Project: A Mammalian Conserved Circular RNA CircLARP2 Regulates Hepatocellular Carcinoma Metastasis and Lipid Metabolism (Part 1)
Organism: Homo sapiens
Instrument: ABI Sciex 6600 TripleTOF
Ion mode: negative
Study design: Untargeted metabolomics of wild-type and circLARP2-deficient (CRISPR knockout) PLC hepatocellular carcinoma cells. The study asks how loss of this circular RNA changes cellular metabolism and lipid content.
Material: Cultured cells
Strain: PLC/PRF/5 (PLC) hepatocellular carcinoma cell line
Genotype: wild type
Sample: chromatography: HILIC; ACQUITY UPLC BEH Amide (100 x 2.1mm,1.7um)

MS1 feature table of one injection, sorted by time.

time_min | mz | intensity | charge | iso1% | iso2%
13.10 | 1363.8887 | 1.3e5 | - | - | -
13.10 | 1283.8077 | 1.1e5 | - | - | -
13.10 | 852.6531 | 1.1e5 | - | - | -
13.10 | 1658.3022 | 1.0e5 | 1 | 153 | -
13.12 | 1291.8657 | 6.0e5 | 1 | 83 | 36
13.12 | 1674.3873 | 1.3e5 | - | - | -
13.12 | 902.5495 | 1.2e5 | - | - | -
13.12 | 727.6315 | 1.1e5 | - | - | -
13.14 | 1638.3365 | 4.6e5 | 1 | 112 | 59
13.14 | 995.6678 | 3.9e5 | 1 | 58 | -
13.14 | 989.6541 | 2.1e5 | - | - | -
13.14 | 1592.3302 | 2.1e5 | 1 | 128 | -
13.14 | 1706.3254 | 1.7e5 | 1 | 122 | -
13.14 | 1401.8702 | 1.1e5 | - | - | -
13.14 | 390.3755 | 1.1e5 | - | - | -
13.15 | 805.5847 | 7.5e5 | - | - | -
13.15 | 1612.3183 | 3.0e5 | 1 | 120 | 49
13.15 | 942.6399 | 2.9e5 | 1 | 68 | -
13.15 | 1336.2127 | 1.9e5 | 1 | 100 | -
13.15 | 1467.8347 | 1.9e5 | 1 | 109 | 59
13.15 | 220.1471 | 9.9e4 | - | - | -
13.15 | 732.6164 | 9.8e4 | - | - | -
13.15 | 886.7061 | 9.6e4 | - | - | -
13.17 | 984.7387 | 4.6e5 | 1 | 73 | -
13.17 | 1373.8472 | 4.1e5 | 1 | 65 | 61
13.17 | 772.5142 | 3.9e5 | 1 | 51 | -
13.17 | 1643.3550 | 3.4e5 | 1 | 108 | 57
13.17 | 792.5932 | 3.2e5 | 1 | 39 | -
13.17 | 890.5930 | 2.8e5 | 1 | 72 | -
13.17 | 867.6718 | 2.8e5 | - | - | -
13.17 | 806.6142 | 2.7e5 | 1 | 78 | -
13.17 | 958.6203 | 2.2e5 | 1 | 68 | -
13.17 | 849.6643 | 2.2e5 | 1 | 62 | -
13.17 | 814.6812 | 1.7e5 | - | - | -
13.17 | 910.5650 | 1.2e5 | - | - | -
13.17 | 621.6022 | 1.2e5 | - | - | -
13.17 | 1474.2680 | 1.2e5 | 1 | 137 | -
13.17 | 217.7965 | 1.1e5 | - | - | -
13.17 | 720.6180 | 9.9e4 | - | - | -
13.19 | 920.6794 | 9.4e5 | 1 | 60 | -
13.19 | 964.6360 | 6.5e5 | 1 | 48 | -
13.19 | 734.6334 | 6.4e5 | 1 | 61 | 22
13.19 | 880.6915 | 3.6e5 | 1 | 65 | -
13.19 | 729.6178 | 3.0e5 | 1 | 55 | -
13.19 | 1519.8515 | 2.5e5 | 1 | 70 | -
13.19 | 1711.3415 | 1.6e5 | - | - | -
13.19 | 831.5986 | 1.5e5 | - | - | -
13.19 | 927.5772 | 1.3e5 | 1 | 61 | -
13.19 | 1680.3096 | 1.3e5 | - | - | -
13.19 | 886.6165 | 1.2e5 | - | - | -
13.19 | 1400.8677 | 1.1e5 | - | - | -
13.20 | 773.6558 | 9.2e5 | 1 | 47 | 16
13.20 | 1405.8606 | 3.0e5 | 1 | 89 | -
13.20 | 654.6069 | 1.8e5 | - | - | -
13.20 | 1098.7318 | 1.6e5 | 1 | 104 | -
13.20 | 823.6495 | 1.5e5 | - | - | -
13.20 | 700.6124 | 1.4e5 | - | - | -
13.20 | 936.6741 | 1.0e5 | - | - | -
13.22 | 778.5681 | 2.7e5 | 1 | 55 | -
13.22 | 963.6376 | 1.3e5 | - | - | -
13.22 | 1441.8386 | 1.2e5 | - | - | -
13.22 | 1057.6426 | 1.2e5 | - | - | -
13.22 | 988.6656 | 1.1e5 | - | - | -
13.22 | 801.6159 | 1.1e5 | - | - | -
13.24 | 901.6689 | 1.1e6 | 1 | 53 | 12
13.24 | 732.5793 | 8.2e5 | 1 | 41 | -
13.24 | 656.5604 | 5.1e5 | - | - | -
13.24 | 670.6020 | 2.7e5 | - | - | -
13.24 | 316.9490 | 2.5e5 | - | - | -
13.24 | 703.6023 | 1.7e5 | - | - | -
13.24 | 746.4973 | 1.6e5 | - | - | -
13.24 | 697.5447 | 1.5e5 | 1 | 57 | -
13.26 | 939.6845 | 1.2e6 | 1 | 56 | 21
13.26 | 1036.7560 | 1.1e6 | 1 | 72 | 24
13.26 | 811.6739 | 7.8e5 | 1 | 52 | -
13.26 | 248.9614 | 3.8e5 | - | - | -
13.26 | 990.7523 | 3.7e5 | 1 | 57 | -
13.26 | 1140.7046 | 3.6e5 | 1 | 67 | -
13.26 | 1007.6705 | 3.3e5 | 1 | 72 | -
13.26 | 994.7039 | 3.1e5 | - | - | -
13.26 | 1104.7439 | 2.2e5 | 1 | 52 | 21
13.26 | 789.6160 | 1.6e5 | - | - | -
13.26 | 1026.7129 | 1.5e5 | 1 | 81 | -
13.26 | 1088.6868 | 1.4e5 | - | - | -
13.26 | 1001.6553 | 1.4e5 | 1 | 82 | -
13.26 | 709.6257 | 1.4e5 | - | - | -
13.26 | 1080.7293 | 1.3e5 | 1 | 67 | -
13.26 | 1021.7192 | 1.2e5 | - | - | -
13.26 | 1208.6919 | 9.5e4 | - | - | -
13.28 | 890.6674 | 5.2e5 | 1 | 60 | 16
13.28 | 1247.8417 | 3.7e5 | 1 | 61 | 22
13.28 | 310.9322 | 3.6e5 | - | - | -
13.28 | 860.6419 | 1.9e5 | - | - | -
13.28 | 1075.6577 | 1.7e5 | 1 | 53 | -
13.28 | 1156.6728 | 1.2e5 | - | - | -
13.28 | 1134.6887 | 1.1e5 | - | - | -
13.28 | 1069.6408 | 9.7e4 | - | - | -
13.28 | 996.7007 | 9.3e4 | - | - | -
13.29 | 870.6640 | 1.0e6 | - | - | -
13.29 | 900.6740 | 7.8e5 | - | - | -
